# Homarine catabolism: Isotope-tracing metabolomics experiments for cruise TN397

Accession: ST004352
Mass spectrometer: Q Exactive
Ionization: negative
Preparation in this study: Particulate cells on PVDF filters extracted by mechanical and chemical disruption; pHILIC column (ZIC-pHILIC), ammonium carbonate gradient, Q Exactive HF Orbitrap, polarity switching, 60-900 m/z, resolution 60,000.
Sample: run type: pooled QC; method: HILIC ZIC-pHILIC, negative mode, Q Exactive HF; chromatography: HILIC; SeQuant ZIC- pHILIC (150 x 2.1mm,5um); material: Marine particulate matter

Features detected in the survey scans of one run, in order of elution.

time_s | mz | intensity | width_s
1109 | 172.051 | 4.6e4 | 6
1109 | 190.062 | 4.3e4 | 8
1110 | 80.916 | 2.6e5 | 6
1110 | 98.955 | 1.9e5 | 4
1110 | 118.941 | 6.0e4 | 6
1110 | 122.071 | 4.6e4 | 17
1110 | 141.066 | 4.3e4 | 16
1110 | 61.036 | 9.9e4 | 13
1110 | 61.005 | 6.7e4 | 16
1110 | 168.077 | 4.9e4 | 12
1110 | 113.023 | 4.8e4 | 33
1111 | 61.037 | 6.2e4 | 11
1111 | 135.019 | 5.0e4 | 14
1115 | 211.912 | 5.8e4 | 5
1115 | 143.070 | 4.8e4 | 27
1117 | 117.045 | 7.6e4 | 20
1117 | 141.030 | 5.2e4 | 11
1117 | 121.059 | 4.6e4 | 56
1117 | 83.993 | 4.5e4 | 36
1117 | 188.954 | 4.2e4 | 28
1118 | 214.081 | 1.3e5 | 17
1118 | 103.039 | 5.2e4 | 25
1118 | 194.905 | 4.8e4 | 18
1119 | 89.023 | 1.6e5 | 92
1119 | 164.939 | 6.1e4 | 33
1119 | 96.019 | 5.6e4 | 68
1119 | 167.057 | 4.6e4 | 13
1120 | 61.009 | 5.6e4 | 22
1120 | 92.026 | 5.2e4 | 10
1123 | 208.950 | 6.5e4 | 75
1123 | 228.070 | 6.2e4 | 53
1123 | 124.059 | 5.1e4 | 25
1123 | 61.043 | 5.9e4 | 11
1123 | 85.003 | 5.8e4 | 14
1124 | 96.044 | 4.7e4 | 20
1125 | 170.047 | 4.4e4 | 9
1126 | 82.960 | 5.7e4 | 61
1127 | 205.159 | 5.7e4 | 64
1128 | 78.958 | 1.5e5 | 11
1128 | 61.027 | 9.6e4 | 20
1128 | 278.872 | 5.5e4 | 9
1128 | 116.079 | 5.2e4 | 28
1129 | 158.925 | 4.2e5 | 11
1129 | 108.044 | 6.3e4 | 46
1129 | 260.874 | 5.3e4 | 11
1129 | 196.062 | 4.8e4 | 10
1129 | 109.941 | 4.5e4 | 21
1130 | 138.931 | 1.4e5 | 10
1130 | 204.089 | 7.1e4 | 17
1131 | 123.019 | 1.5e5 | 7
1131 | 133.059 | 1.4e5 | 7
1131 | 119.060 | 1.2e5 | 17
1131 | 183.067 | 9.2e4 | 8
1131 | 188.057 | 8.8e4 | 12
1131 | 203.093 | 7.0e4 | 23
1131 | 147.056 | 6.1e4 | 8
1131 | 123.030 | 5.8e4 | 41
1131 | 199.062 | 5.7e4 | 85
1131 | 260.861 | 5.6e4 | 7
1131 | 200.057 | 5.2e4 | 23
1131 | 93.028 | 5.1e4 | 49
1131 | 97.003 | 4.8e4 | 10
1131 | 229.084 | 4.2e4 | 19
1132 | 154.061 | 6.6e4 | 30
1132 | 176.082 | 5.5e4 | 69
1133 | 228.089 | 6.5e4 | 20
1134 | 135.019 | 6.4e4 | 32
1134 | 176.057 | 5.9e4 | 16
1134 | 122.071 | 5.4e4 | 23
1134 | 141.030 | 4.9e4 | 29
1134 | 243.100 | 4.7e4 | 9
1134 | 141.066 | 4.4e4 | 9
1135 | 92.959 | 5.4e4 | 15
1136 | 61.115 | 2.5e5 | 37
1136 | 61.026 | 7.6e4 | 17
1136 | 115.006 | 5.5e4 | 41
1138 | 207.953 | 5.0e4 | 7
1139 | 61.004 | 9.8e4 | 14
1142 | 102.988 | 4.5e4 | 16
1144 | 124.015 | 6.6e4 | 16
1144 | 115.014 | 6.2e4 | 20
1145 | 162.030 | 6.4e4 | 10
1146 | 117.020 | 1.0e5 | 8
1147 | 61.027 | 8.8e4 | 16
1148 | 112.051 | 4.6e4 | 9
1149 | 134.981 | 1.5e5 | 144
1149 | 93.028 | 6.2e4 | 18
1149 | 61.004 | 6.0e4 | 13
1149 | 102.055 | 4.7e4 | 42
1150 | 148.062 | 4.3e4 | 7
1150 | 61.008 | 4.3e4 | 11
1151 | 137.054 | 6.7e4 | 86
1152 | 143.071 | 4.2e4 | 18
1153 | 76.987 | 3.3e5 | 7
1153 | 61.002 | 1.1e5 | 12
1154 | 214.080 | 9.6e4 | 53
1154 | 232.084 | 4.3e4 | 6
1155 | 188.954 | 5.3e4 | 10
1155 | 112.051 | 4.4e4 | 18
1156 | 96.044 | 5.0e4 | 34
1157 | 67.029 | 2.6e5 | 99
1157 | 158.035 | 7.6e4 | 9
1157 | 168.077 | 6.4e4 | 15
1157 | 84.044 | 6.1e4 | 14
1157 | 230.105 | 5.8e4 | 15
1157 | 80.965 | 4.9e4 | 14
1157 | 272.924 | 4.9e4 | 39
1157 | 176.057 | 4.7e4 | 7
1157 | 219.088 | 4.6e4 | 6
1157 | 227.058 | 4.6e4 | 11
1157 | 226.073 | 4.5e4 | 12
1157 | 156.041 | 4.4e4 | 12
1158 | 61.115 | 1.9e5 | 4
1158 | 133.059 | 1.0e5 | 35
1159 | 78.918 | 3.0e5 | 6
1159 | 98.955 | 3.0e5 | 3
1159 | 80.916 | 2.9e5 | 6
1159 | 136.939 | 2.3e5 | 7
1159 | 134.894 | 1.4e5 | 4
1159 | 118.941 | 1.4e5 | 3
1159 | 199.062 | 6.7e4 | 28
1159 | 92.959 | 6.5e4 | 11
1159 | 176.082 | 5.0e4 | 13
1159 | 122.054 | 4.5e4 | 7
1164 | 66.017 | 5.2e4 | 7
1164 | 112.003 | 4.5e4 | 19
1167 | 113.023 | 5.1e4 | 38
1168 | 176.046 | 7.8e4 | 25
1168 | 93.019 | 4.8e4 | 17
1168 | 68.024 | 4.2e4 | 5
1169 | 210.078 | 7.9e4 | 26
1169 | 149.962 | 5.9e4 | 33
1169 | 208.950 | 5.0e4 | 42
1169 | 147.056 | 4.7e4 | 21
1169 | 83.993 | 4.6e4 | 9
1169 | 137.071 | 4.3e4 | 9
1170 | 61.997 | 4.2e5 | 7
1172 | 76.990 | 3.3e5 | 124
1172 | 214.081 | 9.4e4 | 10
1172 | 162.078 | 8.4e4 | 66
1172 | 199.170 | 4.3e4 | 14
1173 | 191.057 | 9.6e4 | 10
1173 | 116.079 | 5.6e4 | 22
1173 | 93.019 | 5.6e4 | 7
1174 | 61.027 | 9.0e4 | 32
1175 | 149.054 | 8.2e4 | 12
1175 | 125.071 | 7.2e4 | 20
1175 | 155.045 | 6.5e4 | 14
1175 | 232.084 | 6.1e4 | 7
1175 | 127.014 | 5.2e4 | 11
1175 | 117.928 | 5.2e4 | 18
1175 | 110.037 | 4.6e4 | 30
1177 | 93.045 | 6.9e4 | 136
1177 | 122.024 | 4.4e4 | 16
1178 | 205.159 | 6.0e4 | 43
1178 | 103.029 | 4.2e4 | 11
1179 | 135.067 | 1.1e5 | 37
1179 | 114.055 | 6.2e4 | 24
1179 | 256.947 | 4.6e4 | 28
1180 | 108.044 | 7.9e4 | 25
1180 | 164.939 | 4.9e4 | 44
1181 | 146.071 | 1.6e5 | 21
1181 | 116.024 | 2.5e5 | 21
1181 | 177.078 | 2.1e5 | 70
1181 | 166.061 | 1.9e5 | 52
1181 | 134.071 | 1.9e5 | 17
1181 | 146.035 | 1.8e5 | 51
1181 | 201.078 | 1.1e5 | 16
1181 | 199.062 | 7.1e4 | 26
1181 | 88.039 | 6.9e4 | 14
1181 | 96.044 | 6.8e4 | 17
1181 | 180.077 | 6.6e4 | 18
1181 | 207.088 | 6.2e4 | 34
1181 | 220.084 | 5.8e4 | 5
1181 | 226.073 | 4.8e4 | 28
1181 | 153.066 | 4.5e4 | 6
1182 | 137.035 | 2.3e5 | 60
1182 | 144.056 | 1.7e5 | 37
1182 | 147.056 | 5.1e4 | 11
1182 | 102.988 | 4.8e4 | 26
1184 | 100.985 | 1.3e5 | 115
1185 | 185.046 | 5.2e4 | 22
1185 | 132.039 | 4.6e4 | 8
1188 | 61.001 | 3.2e5 | 6
1189 | 102.055 | 5.4e4 | 11
1189 | 115.006 | 5.3e4 | 23
1189 | 162.030 | 5.0e4 | 20
1190 | 173.104 | 2.2e5 | 21
1190 | 110.043 | 1.5e5 | 68
1190 | 99.055 | 5.4e4 | 36
1191 | 112.003 | 4.2e4 | 8
1192 | 65.997 | 3.1e5 | 43
1192 | 164.046 | 1.5e5 | 48
1192 | 214.080 | 9.3e4 | 14
1192 | 148.062 | 5.6e4 | 82
1192 | 131.082 | 5.4e4 | 19
1192 | 146.046 | 4.2e4 | 11
1193 | 61.017 | 3.5e5 | 9
1193 | 76.003 | 1.5e5 | 12
1193 | 167.057 | 4.9e4 | 29
